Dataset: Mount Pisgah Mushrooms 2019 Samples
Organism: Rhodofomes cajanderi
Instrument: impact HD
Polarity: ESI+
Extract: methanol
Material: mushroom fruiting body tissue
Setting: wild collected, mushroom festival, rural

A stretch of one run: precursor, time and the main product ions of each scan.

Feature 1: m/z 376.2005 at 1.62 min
# very strong [above 70% of base peak]
162.0556
# strong [30-70%]
86.0676; 144.0431; 187.1237; 201.1046; 263.1099
# medium [10-30%]
84.0146; 102.0284; 116.0450; 134.0588; 136.0525; 142.0993; 152.0834; 169.1136; 184.0408; 197.1098; 215.1224; 227.0861; 245.0974
# weak [below 10%]
69.0398; 72.0502; 74.0296; 87.0713; 125.0831; 141.0796; 143.0988; 145.0458; 156.0797; 161.0686; 163.0582; 170.0972; 180.1200; 185.0727; 196.1175; 202.1063; 273.0954

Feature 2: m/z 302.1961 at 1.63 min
# very strong [above 70% of base peak]
72.0499; 171.1294
# strong [30-70%]
86.0681
# medium [10-30%]
70.0338; 104.0450; 187.0890; 199.1284; 203.1209
# weak [below 10%]
69.0384; 74.0288; 87.0716; 100.0488; 105.0433; 116.0463; 132.0782; 143.0980; 143.1311; 144.0422; 145.0716; 157.1128; 159.0595; 172.1310; 173.0245; 173.1101; 183.0914; 185.1463; 189.1063; 191.0853; 260.0160; 288.0105

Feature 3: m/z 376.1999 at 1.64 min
# very strong [above 70% of base peak]
162.0550
# strong [30-70%]
86.0681; 142.0996; 144.0434; 263.1102
# medium [10-30%]
84.0153; 102.0281; 116.0444; 134.0576; 136.0518; 152.0865; 187.1265; 201.1072; 214.1273; 215.1225; 245.0988
# weak [below 10%]
74.0309; 87.0705; 125.0827; 141.0777; 145.0471; 148.0369; 155.0959; 163.0612; 169.1123; 173.1115; 184.0405; 185.0727; 188.1277; 196.1172; 197.1137; 203.0881; 213.0688; 218.1236; 227.0851; 273.0962

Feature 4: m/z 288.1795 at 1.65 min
# very strong [above 70% of base peak]
86.0676
# strong [30-70%]
104.0447
# medium [10-30%]
157.1122; 175.0892
# weak [below 10%]
69.0400; 70.0316; 87.0745; 98.0350; 115.0623; 116.0468; 123.0576; 127.0667; 140.0822; 142.1003; 143.0590; 148.0953; 148.9908; 158.1171; 172.9935; 176.0918; 182.9819; 185.1106; 189.0227; 229.1380; 244.1350

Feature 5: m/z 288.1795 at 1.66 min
# very strong [above 70% of base peak]
86.0678
# strong [30-70%]
104.0444
# medium [10-30%]
157.1116; 175.0878
# weak [below 10%]
69.0397; 87.0725; 113.0450; 116.0434; 123.0488; 127.0654; 142.0961; 143.0586; 155.0616; 156.0520; 158.1145; 169.0276; 176.0909; 185.1126; 208.1216; 229.1444; 243.0496; 244.1424; 273.0205; 286.0884

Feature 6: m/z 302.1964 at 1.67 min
# very strong [above 70% of base peak]
72.0504; 86.0676
# strong [30-70%]
104.0450; 171.1286
# medium [10-30%]
131.0567; 173.1080; 185.1446; 187.0888; 191.0845; 199.1250; 203.1187
# weak [below 10%]
69.0401; 70.0326; 73.0538; 105.0459; 127.0581; 141.0768; 143.0964; 152.0488; 157.1129; 173.0761; 188.0908; 189.1041; 204.1249; 252.9317

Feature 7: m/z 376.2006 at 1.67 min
# very strong [above 70% of base peak]
86.0676; 144.0427; 162.0549
# strong [30-70%]
134.0578; 136.0528; 215.1221; 245.0974; 263.1116
# medium [10-30%]
84.0157; 102.0280; 116.0441; 142.1001; 152.0844; 170.0970; 185.0732; 187.1256; 197.1134; 201.1052; 214.1257; 227.0873
# weak [below 10%]
126.0299; 128.0831; 129.0419; 130.9782; 145.0448; 148.0357; 155.0953; 156.0830; 163.0586; 184.0417; 199.1605; 203.0858; 216.1250; 228.0884; 235.1321; 273.0951

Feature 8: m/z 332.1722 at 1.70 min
# very strong [above 70% of base peak]
86.0675
# strong [30-70%]
185.1459
# medium [10-30%]
72.0483; 102.0279; 104.0431; 124.0152; 130.0622; 132.0778; 155.0616; 159.0549; 173.0722; 173.1098; 183.0930; 184.0412; 187.1254; 201.0673; 201.1066; 219.0806
# weak [below 10%]
70.0337; 84.0147; 87.0712; 113.0450; 114.0656; 120.0418; 130.0256; 141.0445; 171.0955; 175.0867; 186.1463; 187.0497; 211.0903; 215.1229; 229.1042; 229.1357; 233.1361; 243.1171

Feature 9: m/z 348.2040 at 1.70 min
# very strong [above 70% of base peak]
187.1256
# strong [30-70%]
86.0682
# medium [10-30%]
88.0113; 101.0452; 116.0454; 134.0583; 142.1014; 143.0956; 180.0489
# weak [below 10%]
74.0302; 84.0152; 87.0710; 104.0431; 120.0584; 124.0873; 126.0972; 127.0647; 144.0408; 144.0789; 152.0879; 163.0209; 169.1142; 173.0729; 188.1280; 199.0882; 215.1218; 217.1016; 229.1369; 239.1223; 279.0428; 285.0535; 286.1639

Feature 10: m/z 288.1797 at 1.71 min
# very strong [above 70% of base peak]
86.0677
# strong [30-70%]
104.0435
# medium [10-30%]
157.1116; 175.0871
# weak [below 10%]
69.0388; 70.0353; 87.0711; 97.0350; 98.9490; 115.0602; 127.0645; 140.0818; 142.0982; 143.0974; 145.0039; 150.9841; 157.0821; 176.0922; 185.1119; 186.1111; 199.0063; 208.1178; 244.1364

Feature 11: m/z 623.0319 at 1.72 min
# very strong [above 70% of base peak]
540.0040; 623.0312
# strong [30-70%]
477.9844
# medium [10-30%]
393.9623; 455.9831; 475.9909; 558.0163
# weak [below 10%]
125.9671; 289.9319; 324.1793; 331.9444; 340.1746; 351.9517; 353.9451; 413.9713; 415.9670; 457.9789; 541.0076

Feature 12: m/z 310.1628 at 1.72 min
# very strong [above 70% of base peak]
310.1623
# medium [10-30%]
120.0559
# weak [below 10%]
86.0699; 105.0410; 127.9747; 148.9918; 221.0179; 228.9826; 233.0348

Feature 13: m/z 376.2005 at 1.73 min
# very strong [above 70% of base peak]
86.0674; 134.0570; 215.1212
# strong [30-70%]
116.0452; 136.0533; 144.0418; 227.0870; 245.0988
# medium [10-30%]
84.0161; 102.0286; 120.0544; 129.0398; 140.0495; 162.0565; 169.1107; 170.0959; 180.1168; 185.0737; 196.1227; 197.1108; 214.1307; 243.1182
# weak [below 10%]
69.0401; 87.0753; 145.0486; 152.0853; 187.1254; 188.0510; 196.0455; 213.0697; 216.1251; 228.0950; 238.0622; 263.1104; 295.1920; 341.1996

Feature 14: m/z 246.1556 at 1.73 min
# very strong [above 70% of base peak]
84.9996
# strong [30-70%]
86.0679
# medium [10-30%]
144.0798; 246.1565
# weak [below 10%]
69.0391; 85.0344; 86.0029; 87.0709; 103.0287; 129.0549; 132.0786; 156.9584; 159.0950; 187.0765; 188.0768; 194.9321

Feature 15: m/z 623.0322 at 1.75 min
# very strong [above 70% of base peak]
540.0043; 623.0322
# strong [30-70%]
477.9850
# medium [10-30%]
393.9648; 415.9669; 455.9822; 475.9890; 558.0151
# weak [below 10%]
331.9429; 333.9420; 340.1728; 351.9493; 395.9591; 413.9709; 457.9761; 541.0099

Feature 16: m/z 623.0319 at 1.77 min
# very strong [above 70% of base peak]
540.0037; 623.0316
# medium [10-30%]
393.9639; 413.9717; 415.9676; 455.9811; 475.9897; 477.9850; 558.0149
# weak [below 10%]
289.9327; 290.9151; 322.1629; 326.1602; 331.9449; 351.9510; 457.9792; 541.0072

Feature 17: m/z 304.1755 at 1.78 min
# very strong [above 70% of base peak]
86.0677; 173.1083
# medium [10-30%]
104.0437; 116.0456; 128.0831; 188.0515; 191.0844
# weak [below 10%]
87.0265; 95.0562; 100.0841; 105.0432; 120.0566; 123.0226; 123.0547; 129.0847; 131.0577; 134.0591; 141.0413; 143.0951; 144.0432; 146.0374; 155.0984; 159.0685; 173.0710; 174.1116; 176.9671; 208.1155; 244.1380; 257.0531; 263.0046; 263.0409

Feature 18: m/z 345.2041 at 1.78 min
# very strong [above 70% of base peak]
86.0675; 214.1016
# strong [30-70%]
131.0940; 215.0871
# medium [10-30%]
84.0138; 101.0443; 104.0433; 155.0612; 166.0662; 187.1242; 208.0797; 232.1150; 242.1362
# weak [below 10%]
69.0401; 70.0333; 72.0495; 83.0310; 116.0423; 127.0641; 129.0798; 132.0956; 143.0961; 152.0824; 153.0826; 155.0952; 157.1158; 169.1177; 171.0913; 183.0575; 197.1116; 200.1235; 201.0985; 203.1078; 214.1375; 225.1068; 229.1358

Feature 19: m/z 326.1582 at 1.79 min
# very strong [above 70% of base peak]
326.1590
# medium [10-30%]
239.1216; 296.1457; 324.1776
# weak [below 10%]
70.0364; 107.0233; 116.0448; 229.1379; 246.1053; 259.0813; 278.1373; 279.1239; 297.1497

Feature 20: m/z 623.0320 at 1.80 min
# very strong [above 70% of base peak]
540.0042; 623.0317
# strong [30-70%]
477.9846
# medium [10-30%]
393.9634; 413.9717; 415.9664; 455.9853; 475.9891; 558.0144
# weak [below 10%]
269.9240; 289.9323; 322.1621; 326.1565; 331.9433; 351.9496; 457.9788; 541.0076

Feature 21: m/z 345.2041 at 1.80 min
# very strong [above 70% of base peak]
86.0676; 214.1014
# strong [30-70%]
104.0446; 131.0946; 155.0592; 215.0856
# medium [10-30%]
83.0321; 84.0146; 166.0654; 183.0590; 208.0788; 225.1064
# weak [below 10%]
69.0396; 70.0338; 101.0441; 102.0286; 129.0840; 138.0688; 142.0960; 143.0972; 152.0874; 154.0729; 155.0970; 157.0771; 169.1124; 171.0937; 185.0695; 187.1259; 196.1263; 197.1084; 203.0406; 216.1048; 232.1158; 233.1377; 242.1306

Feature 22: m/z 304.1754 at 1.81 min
# very strong [above 70% of base peak]
173.1078
# strong [30-70%]
86.0679
# medium [10-30%]
128.0824
# weak [below 10%]
60.0135; 69.0400; 70.0352; 87.0251; 87.0736; 88.0288; 102.0262; 104.0425; 105.0404; 116.0464; 120.0556; 123.0555; 126.0674; 129.0877; 130.0442; 131.0570; 143.0943; 146.0378; 174.1105; 188.0514; 191.0864; 201.1069; 223.0289; 229.1017; 233.0314; 244.1381

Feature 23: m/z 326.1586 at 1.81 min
# very strong [above 70% of base peak]
326.1577
# medium [10-30%]
171.0936; 239.1211; 296.1471
# weak [below 10%]
70.0352; 74.0312; 102.0294; 203.0195; 233.0643; 233.1378; 263.0027; 324.1749

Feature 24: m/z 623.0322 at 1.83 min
# very strong [above 70% of base peak]
540.0034; 623.0312
# strong [30-70%]
477.9843
# medium [10-30%]
322.1635; 393.9635; 413.9699; 455.9828; 475.9894; 558.0143
# weak [below 10%]
269.9243; 289.9301; 326.1585; 331.9428; 351.9522; 353.9463; 415.9653; 541.0071; 559.0183

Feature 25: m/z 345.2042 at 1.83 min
# very strong [above 70% of base peak]
86.0684; 214.1022
# strong [30-70%]
215.0855
# medium [10-30%]
104.0443; 131.0941; 155.0606; 166.0659; 183.0585; 197.1098; 208.0785
# weak [below 10%]
69.0392; 70.0326; 83.0297; 84.0155; 84.0353; 87.0698; 101.0455; 116.0458; 129.0407; 130.9806; 138.0671; 143.0947; 152.0841; 155.0958; 169.1136; 173.0691; 181.0420; 187.1252; 196.1266; 200.1233; 209.0811; 214.1400; 216.0871; 225.1080; 232.1138; 242.1330

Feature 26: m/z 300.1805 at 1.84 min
# very strong [above 70% of base peak]
70.0345; 229.1391
# strong [30-70%]
86.0675
# medium [10-30%]
116.0453; 141.0792; 157.1115; 169.0770; 169.1177; 173.1087; 230.1422
# weak [below 10%]
72.0497; 98.0316; 123.0179; 128.0869; 130.9781; 132.0774; 133.0792; 175.9996; 187.0864

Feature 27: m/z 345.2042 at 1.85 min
# very strong [above 70% of base peak]
86.0677; 214.1013
# strong [30-70%]
215.0856
# medium [10-30%]
84.0152; 101.0433; 104.0432; 116.0446; 129.0423; 131.0946; 155.0606; 166.0665; 196.1259; 197.1104; 208.0793
# weak [below 10%]
70.0346; 83.0305; 84.0355; 87.0698; 132.0793; 142.1023; 144.0437; 152.0852; 154.0733; 155.0972; 156.0660; 169.1134; 173.0743; 183.0556; 187.1262; 200.1189; 209.0839; 214.1364; 216.0878; 229.1375; 232.1145; 242.1342

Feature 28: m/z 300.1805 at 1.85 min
# very strong [above 70% of base peak]
229.1389
# strong [30-70%]
70.0344; 116.0461
# medium [10-30%]
86.0675; 141.0799; 157.1115; 173.1092
# weak [below 10%]
105.0447; 118.0468; 128.0835; 132.0783; 148.9897; 169.0766; 169.1123; 187.0915; 199.1645; 230.1424

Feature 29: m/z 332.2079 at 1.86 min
# very strong [above 70% of base peak]
86.0674
# strong [30-70%]
185.1457
# medium [10-30%]
72.0507; 120.0411; 141.0786; 187.1253; 188.0512
# weak [below 10%]
70.0352; 84.0135; 87.0725; 102.0259; 104.0432; 111.0320; 116.0463; 130.0268; 130.0448; 130.0627; 132.0562; 138.0688; 142.1010; 146.0382; 155.0954; 159.0728; 171.0904; 175.0892; 183.0953; 186.1508; 200.1211; 201.1065; 215.1201; 217.0992; 219.1245; 227.1255; 229.1004; 233.1352; 313.1628

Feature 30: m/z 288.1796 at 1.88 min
# very strong [above 70% of base peak]
86.0677
# strong [30-70%]
157.1125
# medium [10-30%]
137.0739
# weak [below 10%]
79.0247; 87.0679; 95.0214; 100.0496; 104.0437; 105.0447; 114.0660; 121.0775; 142.0977; 143.0970; 144.0564; 149.0724; 158.1161; 165.0690; 185.1103; 217.1399; 226.1152; 235.0472

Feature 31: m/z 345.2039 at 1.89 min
# very strong [above 70% of base peak]
86.0676
# strong [30-70%]
129.0422; 196.1260; 197.1119; 214.1022
# medium [10-30%]
83.0313; 84.0157; 101.0440; 104.0430; 131.0936; 134.0595; 143.0958; 155.0604; 166.0653; 169.1116; 187.1239; 214.1376; 215.0867
# weak [below 10%]
70.0357; 87.0709; 116.0450; 141.0808; 142.0996; 152.0854; 158.0743; 183.0582; 183.0914; 183.1284; 185.0748; 199.1628; 200.1181; 208.0796; 217.1436; 229.1410; 242.1358; 327.1903

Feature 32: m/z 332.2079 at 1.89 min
# very strong [above 70% of base peak]
86.0676
# strong [30-70%]
72.0502; 185.1462; 187.1247
# medium [10-30%]
111.0278; 120.0410; 130.0406; 188.0531; 217.1027
# weak [below 10%]
70.0307; 87.0268; 87.0694; 102.0287; 104.0436; 116.0460; 124.0139; 130.0615; 141.0837; 142.0969; 146.0365; 158.0616; 159.0725; 182.9775; 183.0919; 200.1244; 201.1093; 213.1435; 219.0832; 219.1162; 225.0874; 229.0990; 233.1342; 270.1092; 281.0750

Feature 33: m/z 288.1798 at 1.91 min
# very strong [above 70% of base peak]
86.0676
# strong [30-70%]
157.1123
# medium [10-30%]
137.0721
# weak [below 10%]
70.0350; 87.0708; 104.0441; 107.0590; 114.0670; 121.0765; 123.0213; 131.0603; 143.0952; 148.9871; 158.1145; 159.1160; 175.0897; 185.1095; 216.9664; 217.1366; 229.0641; 244.1392

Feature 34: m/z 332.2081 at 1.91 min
# very strong [above 70% of base peak]
86.0677; 185.1449
# strong [30-70%]
72.0504; 188.0527
# medium [10-30%]
101.0433; 104.0445; 120.0407; 124.0156; 130.0407; 142.0993; 159.0566; 183.0918; 184.0434; 187.1262; 201.1062; 217.0995; 233.1347; 270.1095
# weak [below 10%]
84.0164; 87.0669; 102.0276; 111.0283; 125.0466; 132.0566; 141.0432; 146.0375; 157.1113; 169.0377; 170.0397; 181.0406; 186.1453; 187.0497; 201.0706; 213.1429; 219.0858; 271.1111

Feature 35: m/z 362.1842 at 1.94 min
# very strong [above 70% of base peak]
173.1086
# strong [30-70%]
86.0678; 144.0436; 201.1045
# medium [10-30%]
102.0272; 128.0820; 132.0781; 134.0574; 140.0479; 162.0547; 183.0935; 203.0838
# weak [below 10%]
74.0294; 84.0152; 87.0259; 103.0315; 112.0483; 116.0440; 119.0573; 141.0415; 141.0794; 156.0834; 157.1146; 158.0584; 159.0585; 163.0638; 168.0457; 174.1104; 185.0685; 188.0534; 199.1606; 243.1198; 245.0956; 319.1817; 360.1472; 360.1802

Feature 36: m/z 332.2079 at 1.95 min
# very strong [above 70% of base peak]
86.0673
# strong [30-70%]
104.0451; 187.1246
# medium [10-30%]
70.0344; 102.0293; 124.0141; 141.0787; 146.0378; 156.0817; 159.0577; 183.0924; 184.0438; 185.1481; 188.0537; 201.1047; 217.1030; 229.1027
# weak [below 10%]
72.0523; 74.0292; 84.0171; 93.0426; 101.0439; 116.0450; 120.0418; 138.0680; 142.1002; 157.1107; 187.0542; 201.0674; 219.0769; 255.0744; 270.1152

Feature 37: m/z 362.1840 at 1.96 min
# very strong [above 70% of base peak]
173.1084
# strong [30-70%]
144.0435
# medium [10-30%]
86.0671; 128.0824; 140.0464; 162.0551; 201.1061; 203.0847
# weak [below 10%]
74.0297; 84.0150; 87.0728; 88.0115; 101.0438; 102.0282; 105.0401; 116.0452; 132.0790; 134.0563; 138.0674; 142.0638; 145.0460; 146.0360; 156.0780; 158.0593; 159.0568; 168.0463; 174.1107; 183.0946; 184.0842; 185.0717; 211.0880; 243.1140; 256.1340; 344.1866; 360.1467; 360.1834

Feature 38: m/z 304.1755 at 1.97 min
# very strong [above 70% of base peak]
86.0678; 173.1083
# strong [30-70%]
104.0440; 191.0838
# medium [10-30%]
125.0824; 128.0847; 141.0439; 173.0709
# weak [below 10%]
87.0700; 105.0462; 131.0586; 137.0343; 138.0702; 155.0950; 157.0777; 159.0571; 159.0956; 174.1116; 185.1486; 191.0308; 201.0674; 201.1051; 208.1159; 244.1358

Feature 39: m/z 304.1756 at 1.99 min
# very strong [above 70% of base peak]
86.0680; 173.1082
# strong [30-70%]
104.0436; 191.0830
# medium [10-30%]
128.0822; 131.0585; 173.0701
# weak [below 10%]
72.0488; 87.0269; 87.0722; 98.0329; 105.0428; 113.0473; 117.0463; 125.0837; 129.0833; 138.0661; 155.0994; 159.0550; 174.1122; 183.0938; 192.0887; 201.1038; 244.1415

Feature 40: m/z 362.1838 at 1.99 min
# very strong [above 70% of base peak]
173.1086
# strong [30-70%]
86.0679
# medium [10-30%]
84.0156; 144.0434; 162.0543
# weak [below 10%]
102.0286; 116.0457; 128.0837; 129.0844; 132.0797; 140.0476; 145.0448; 158.0601; 163.0591; 174.1121; 183.0929; 184.0951; 201.1054; 202.1101; 202.8163; 203.0845; 243.1169; 253.0349; 256.1280; 275.1476; 337.1971; 360.1388; 360.1859
